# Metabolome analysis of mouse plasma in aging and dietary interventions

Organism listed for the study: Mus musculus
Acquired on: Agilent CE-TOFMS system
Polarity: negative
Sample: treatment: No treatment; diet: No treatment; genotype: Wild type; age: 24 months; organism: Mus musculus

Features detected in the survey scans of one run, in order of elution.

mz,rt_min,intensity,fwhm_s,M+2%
118.419,21.38,1.9e3,9,-
118.927,21.38,1.8e3,7,-
58.901,21.39,4.2e3,11,-
121.278,21.40,2.1e3,3,-
118.274,21.40,2.0e3,10,-
60.383,21.41,4.8e3,7,-
60.763,21.41,3.1e3,9,-
194.984,21.41,2.3e3,11,-
77.023,21.41,1.7e3,19,-
94.992,21.41,1.6e3,7,-
118.780,21.41,1.6e3,7,-
58.567,21.42,3.1e3,6,-
118.129,21.42,2.2e3,6,-
118.160,21.42,2.0e3,5,-
121.547,21.42,1.6e3,5,-
120.984,21.43,2.5e3,13,-
61.427,21.43,2.0e3,8,-
61.390,21.43,1.9e3,9,-
92.218,21.44,5.4e3,4,-
60.922,21.44,2.5e3,3,-
60.112,21.46,8.6e3,7,-
92.162,21.46,6.2e3,21,-
60.641,21.46,3.3e3,7,-
94.996,21.46,1.7e3,4,-
122.042,21.47,2.6e3,8,-
61.217,21.47,2.3e3,8,-
92.525,21.47,2.0e3,7,-
118.135,21.49,1.8e3,5,-
118.882,21.50,1.5e3,7,-
106.021,21.51,1.9e3,26,-
121.477,21.51,1.8e3,5,-
121.188,21.52,2.4e3,5,-
118.565,21.52,1.8e3,7,-
66.001,21.52,1.5e3,7,-
92.431,21.53,2.7e3,5,-
118.356,21.54,1.9e3,6,-
118.482,21.54,1.9e3,9,-
121.579,21.54,1.6e3,6,-
60.663,21.56,3.3e3,7,-
60.691,21.57,3.2e3,3,-
61.317,21.57,2.1e3,3,-
124.035,21.57,1.6e3,11,-
119.930,21.58,6.9e3,7,-
58.740,21.58,4.1e3,5,-
77.996,21.59,4.5e3,232,-
92.191,21.60,5.0e3,11,-
120.677,21.60,3.3e3,6,-
92.268,21.63,4.1e3,9,-
62.028,21.63,2.8e3,13,-
121.663,21.63,1.6e3,6,-
119.975,21.64,6.5e3,5,-
118.768,21.64,1.7e3,6,-
60.121,21.67,8.9e3,9,-
60.247,21.67,5.8e3,4,-
58.763,21.67,4.2e3,6,-
120.984,21.68,2.3e3,6,-
123.993,21.68,2.1e3,25,-
118.527,21.68,1.8e3,5,-
121.586,21.69,1.7e3,9,-
60.401,21.70,4.7e3,5,-
59.761,21.71,1.1e4,8,-
61.090,21.72,3.0e3,11,-
118.084,21.72,1.8e3,7,-
118.983,21.72,1.7e3,3,-
59.670,21.73,1.4e4,7,-
92.162,21.75,5.9e3,11,-
58.633,21.75,3.8e3,8,-
60.936,21.75,2.6e3,6,-
106.021,21.75,2.0e3,14,-
144.996,21.76,2.0e3,40,-
59.720,21.77,1.2e4,7,-
60.166,21.77,6.9e3,7,-
120.268,21.77,5.2e3,9,-
94.992,21.77,1.7e3,13,-
120.173,21.78,7.3e3,6,-
60.184,21.80,6.8e3,50,-
61.604,21.80,1.6e3,6,-
92.191,21.81,4.6e3,3,-
118.635,21.81,1.7e3,5,-
194.989,21.82,2.2e3,11,-
60.564,21.83,3.6e3,5,-
60.718,21.83,3.3e3,9,-
61.445,21.83,1.9e3,5,-
120.933,21.85,2.5e3,7,-
92.133,21.86,1.1e4,16,-
58.941,21.86,4.5e3,7,-
121.311,21.86,2.0e3,5,-
124.040,21.87,1.5e3,7,-
92.336,21.88,3.4e3,5,-
61.140,21.88,2.6e3,4,-
121.278,21.88,2.0e3,6,-
144.991,21.89,2.1e3,21,-
60.121,21.91,8.8e3,4,-
120.587,21.91,3.4e3,6,-
60.776,21.91,2.8e3,8,-
121.234,21.91,2.1e3,4,-
118.514,21.92,1.7e3,4,-
118.768,21.92,1.7e3,5,-
118.540,21.93,1.8e3,5,-
60.207,21.95,6.4e3,6,-
61.692,21.95,1.6e3,8,-
92.666,21.95,1.5e3,5,-
194.984,21.96,2.2e3,10,-
60.826,21.97,2.7e3,5,-
61.500,21.97,1.8e3,6,-
121.496,21.97,1.7e3,7,-
120.945,21.98,2.4e3,8,-
119.606,21.99,1.5e4,9,-
194.989,21.99,2.4e3,9,-
61.856,21.99,1.5e3,7,-
60.202,22.00,6.6e3,5,-
120.689,22.00,3.0e3,4,-
61.190,22.00,2.4e3,5,-
144.996,22.00,2.2e3,35,-
60.351,22.02,5.0e3,7,-
92.191,22.02,4.9e3,10,-
61.436,22.02,1.8e3,5,-
60.166,22.03,7.0e3,17,-
62.024,22.03,2.2e3,6,-
65.997,22.03,1.7e3,10,-
92.133,22.05,1.2e4,7,-
92.162,22.05,6.0e3,5,-
120.243,22.05,5.6e3,10,-
60.310,22.05,5.3e3,7,-
92.475,22.05,2.5e3,3,-
120.173,22.06,7.0e3,19,-
60.274,22.06,5.6e3,7,-
60.387,22.06,4.9e3,5,-
58.785,22.06,4.5e3,7,-
92.247,22.06,4.0e3,4,-
60.845,22.06,2.7e3,7,-
124.035,22.06,1.7e3,11,-
61.646,22.06,1.5e3,5,-
60.663,22.07,3.3e3,7,-
119.516,22.08,1.7e4,9,-
60.799,22.08,2.9e3,7,-
294.982,22.08,1.9e3,63,-
58.704,22.09,4.1e3,7,-
62.028,22.10,2.4e3,5,-
120.913,22.11,2.6e3,5,-
123.993,22.11,1.9e3,21,-
150.043,22.11,1.6e3,26,-
121.727,22.11,1.6e3,5,-
121.233,22.13,2.1e3,7,-
118.324,22.13,1.9e3,5,-
118.971,22.13,1.7e3,5,-
59.905,22.15,8.0e3,5,-
61.090,22.15,3.2e3,4,-
61.504,22.15,1.8e3,5,-
119.771,22.16,9.2e3,7,-
120.971,22.16,2.2e3,5,-
118.590,22.16,1.8e3,5,-
118.692,22.16,1.7e3,11,-
60.709,22.17,3.1e3,7,-
121.182,22.17,2.4e3,5,-
194.989,22.17,2.2e3,5,-
60.184,22.20,6.7e3,4,-
58.709,22.20,4.4e3,9,-
120.542,22.20,3.7e3,7,-
118.793,22.20,1.6e3,11,-
194.984,22.21,2.1e3,3,-
91.036,22.21,1.8e3,8,-
61.582,22.22,1.8e3,7,-
92.537,22.26,2.0e3,11,-
118.571,22.26,1.9e3,7,-
77.022,22.26,1.6e3,5,-
124.035,22.27,1.7e3,14,-
59.980,22.28,1.7e4,13,-
58.865,22.28,4.1e3,6,-
144.991,22.28,2.0e3,5,-
60.904,22.29,2.6e3,5,-
121.316,22.29,2.0e3,6,-
92.133,22.30,1.2e4,7,-
92.162,22.30,6.2e3,7,-
92.190,22.30,5.2e3,7,-
61.108,22.34,3.1e3,4,-
59.787,22.35,1.1e4,5,-
194.984,22.35,2.4e3,6,-
61.245,22.35,2.2e3,6,-
123.989,22.36,1.8e3,9,-
121.483,22.36,1.6e3,6,-
118.596,22.37,1.8e3,3,-
118.857,22.37,1.7e3,12,-
61.418,22.38,1.9e3,6,-
106.021,22.38,1.8e3,20,-
119.516,22.39,1.7e4,4,-
92.291,22.39,3.7e3,6,-
60.681,22.39,3.4e3,9,-
62.028,22.39,2.4e3,9,-
121.663,22.39,1.6e3,5,-
121.804,22.39,1.5e3,6,-
59.760,22.42,1.1e4,9,-
60.184,22.42,6.9e3,15,-
92.191,22.42,4.9e3,9,-
58.794,22.42,4.3e3,5,-
61.454,22.42,2.0e3,5,-
118.160,22.42,1.9e3,5,-
194.988,22.44,2.1e3,11,-
134.043,22.45,2.9e3,76,-
118.286,22.45,1.9e3,5,-
61.586,22.45,1.7e3,6,-
61.682,22.45,1.6e3,7,-
92.269,22.46,3.8e3,6,-
61.564,22.46,1.6e3,10,-
118.610,22.47,1.7e3,6,-
92.133,22.48,1.1e4,9,-
94.018,22.48,4.4e3,5,-
60.116,22.50,9.1e3,8,-
144.991,22.50,2.2e3,39,-
682.023,22.50,1.6e3,78,-
65.998,22.50,1.6e3,22,-
121.573,22.50,1.6e3,9,-
120.664,22.51,3.2e3,7,-
118.527,22.52,1.8e3,7,-
118.692,22.52,1.8e3,7,-
58.865,22.54,4.2e3,6,-
60.808,22.54,3.0e3,4,-
118.647,22.54,1.7e3,5,-
118.850,22.54,1.6e3,3,-
60.854,22.55,2.9e3,3,-
118.578,22.56,1.7e3,5,-
118.958,22.56,1.6e3,5,-
59.959,22.57,7.5e3,5,-
118.324,22.57,2.0e3,3,-
58.794,22.58,4.3e3,5,-
58.642,22.58,3.9e3,7,-
123.993,22.58,2.0e3,17,-
120.690,22.59,3.2e3,6,-
121.637,22.59,1.6e3,8,-
92.224,22.60,4.7e3,5,-
124.040,22.60,1.5e3,5,-
58.731,22.61,4.2e3,5,-
120.869,22.61,2.7e3,6,-
62.028,22.62,2.9e3,9,-
60.207,22.64,6.5e3,5,-
60.464,22.64,4.3e3,7,-
120.715,22.64,3.0e3,4,-
121.188,22.64,2.7e3,4,-
61.399,22.64,1.9e3,8,-
118.527,22.64,1.8e3,3,-
120.920,22.65,2.7e3,4,-
144.996,22.65,1.9e3,21,-
118.641,22.65,1.8e3,7,-
119.796,22.66,8.8e3,5,-
123.990,22.66,1.9e3,25,-
121.381,22.67,1.9e3,6,-
59.980,22.69,1.6e4,16,-
194.984,22.69,2.4e3,13,-
118.673,22.69,1.8e3,9,-
77.993,22.70,3.7e3,7,-
119.885,22.71,7.8e3,5,-
92.133,22.72,1.1e4,5,-
60.121,22.72,8.7e3,5,-
60.261,22.72,6.0e3,5,-
92.162,22.74,5.6e3,4,-
60.963,22.74,2.3e3,5,-
121.355,22.74,2.0e3,11,-
61.450,22.74,1.8e3,6,-
59.918,22.75,7.8e3,4,-
58.740,22.75,4.1e3,7,-
60.554,22.75,3.9e3,5,-
194.988,22.75,2.5e3,8,-
92.543,22.76,2.0e3,6,-
121.400,22.76,1.8e3,3,-
121.522,22.76,1.7e3,3,-
59.653,22.77,1.5e4,10,-
120.173,22.77,7.0e3,5,-
60.414,22.77,4.6e3,6,-
119.651,22.78,1.3e4,7,-
120.415,22.79,4.4e3,5,-
119.516,22.81,1.7e4,6,-
58.767,22.81,4.3e3,5,-
58.638,22.81,4.0e3,7,-
61.327,22.81,2.1e3,5,-
118.527,22.81,1.8e3,7,-
94.018,22.83,4.0e3,5,-
121.560,22.83,1.6e3,8,-
59.860,22.85,8.9e3,7,-
61.090,22.85,3.2e3,33,-
58.687,22.86,3.9e3,7,-
118.514,22.86,1.8e3,6,-
59.626,22.88,1.6e4,11,-
119.968,22.88,6.6e3,6,-
60.546,22.88,3.7e3,7,-
194.984,22.88,2.4e3,5,-
92.582,22.88,1.9e3,3,-
121.483,22.88,1.9e3,3,-
60.184,22.89,6.9e3,28,-
92.425,22.89,2.7e3,7,-
122.046,22.90,2.6e3,5,-
60.500,22.93,4.1e3,11,-
121.176,22.93,2.3e3,7,-
60.121,22.94,8.7e3,8,-
92.162,22.95,1.0e4,13,-
60.509,22.95,4.3e3,7,-
121.214,22.95,2.2e3,6,-
194.989,22.95,2.0e3,4,-
92.191,22.96,5.0e3,8,-
137.048,22.97,1.9e3,53,-
61.628,22.97,1.6e3,10,-
121.804,22.97,1.5e3,7,-
94.992,22.97,1.5e3,6,-
58.811,22.98,4.4e3,5,-
60.927,22.98,2.5e3,5,-
59.931,22.99,7.9e3,6,-
58.941,22.99,4.6e3,3,-
61.112,22.99,2.7e3,8,-
59.891,23.00,8.1e3,6,-
58.874,23.00,4.2e3,5,-
144.996,23.00,1.9e3,8,-
120.715,23.01,3.0e3,5,-
60.904,23.01,2.7e3,7,-
121.253,23.01,2.2e3,6,-
120.275,23.04,5.4e3,10,-
60.238,23.05,6.1e3,8,-
120.243,23.05,5.7e3,5,-
120.561,23.05,3.7e3,7,-
407.280,23.05,3.1e3,23,-
121.201,23.05,2.2e3,7,-
61.409,23.05,1.9e3,7,-
91.037,23.05,1.6e3,9,-
60.772,23.06,3.0e3,5,-
92.452,23.06,2.5e3,4,-
59.729,23.07,1.1e4,8,-
92.263,23.08,3.8e3,3,-
118.692,23.08,1.8e3,3,-
118.768,23.08,1.6e3,5,-
60.202,23.09,6.3e3,8,-
294.982,23.09,1.7e3,138,-
124.035,23.10,1.8e3,10,-
58.589,23.11,3.2e3,10,-
134.047,23.11,2.6e3,5,-
118.375,23.13,2.0e3,11,-
121.406,23.13,1.8e3,9,-
59.819,23.14,9.3e3,4,-
120.358,23.14,4.5e3,5,-
60.799,23.14,3.0e3,4,-
194.989,23.14,2.1e3,9,-
118.971,23.14,1.7e3,5,-
58.887,23.15,4.2e3,9,-
144.995,23.15,1.8e3,3,-
92.694,23.16,1.5e3,11,-
60.754,23.17,3.1e3,7,-
121.208,23.19,2.3e3,5,-
60.500,23.20,4.0e3,5,-
120.677,23.20,3.1e3,5,-
60.745,23.23,3.1e3,5,-
92.404,23.23,2.8e3,11,-
119.650,23.24,1.3e4,5,-
92.162,23.24,6.2e3,7,-
61.090,23.24,3.1e3,5,-
94.991,23.24,1.6e3,16,-
61.172,23.25,2.3e3,7,-
92.571,23.25,1.9e3,9,-
121.624,23.25,1.7e3,6,-
682.021,23.27,1.6e3,20,-
60.121,23.28,8.9e3,7,-
92.133,23.29,1.2e4,26,-
92.291,23.29,4.0e3,5,-
194.984,23.29,2.6e3,44,-
61.281,23.29,2.1e3,9,-
118.882,23.29,1.6e3,7,-
60.157,23.30,7.3e3,4,-
58.705,23.32,4.2e3,4,-
120.856,23.33,2.7e3,3,-
120.895,23.33,2.6e3,5,-
60.184,23.34,6.8e3,11,-
60.211,23.34,6.3e3,7,-
61.308,23.34,2.1e3,7,-
123.993,23.34,1.7e3,3,-
120.269,23.35,5.1e3,6,-
61.482,23.35,1.9e3,8,-
118.274,23.35,1.9e3,7,-
118.787,23.35,1.6e3,5,-
120.447,23.36,4.1e3,6,-
61.090,23.36,3.3e3,6,-
61.710,23.36,1.6e3,6,-
121.522,23.36,1.6e3,5,-
120.594,23.37,3.3e3,7,-
61.236,23.37,2.2e3,4,-
106.021,23.37,2.0e3,53,-
121.663,23.37,1.6e3,5,-
120.459,23.39,4.0e3,6,-
120.638,23.39,3.3e3,3,-
61.537,23.39,1.7e3,6,-
120.243,23.40,5.8e3,9,-
120.306,23.40,5.1e3,9,-
120.997,23.40,2.3e3,5,-
119.720,23.43,1.1e4,9,-
60.827,23.43,2.9e3,8,-
61.295,23.43,2.2e3,3,-
61.555,23.43,1.7e3,4,-
94.015,23.44,4.9e3,104,-
58.967,23.45,4.4e3,10,-
92.314,23.45,3.5e3,9,-
61.199,23.45,2.3e3,5,-
60.166,23.46,6.9e3,7,-
92.191,23.46,5.0e3,8,-
60.881,23.46,2.6e3,5,-
194.988,23.46,2.2e3,17,-
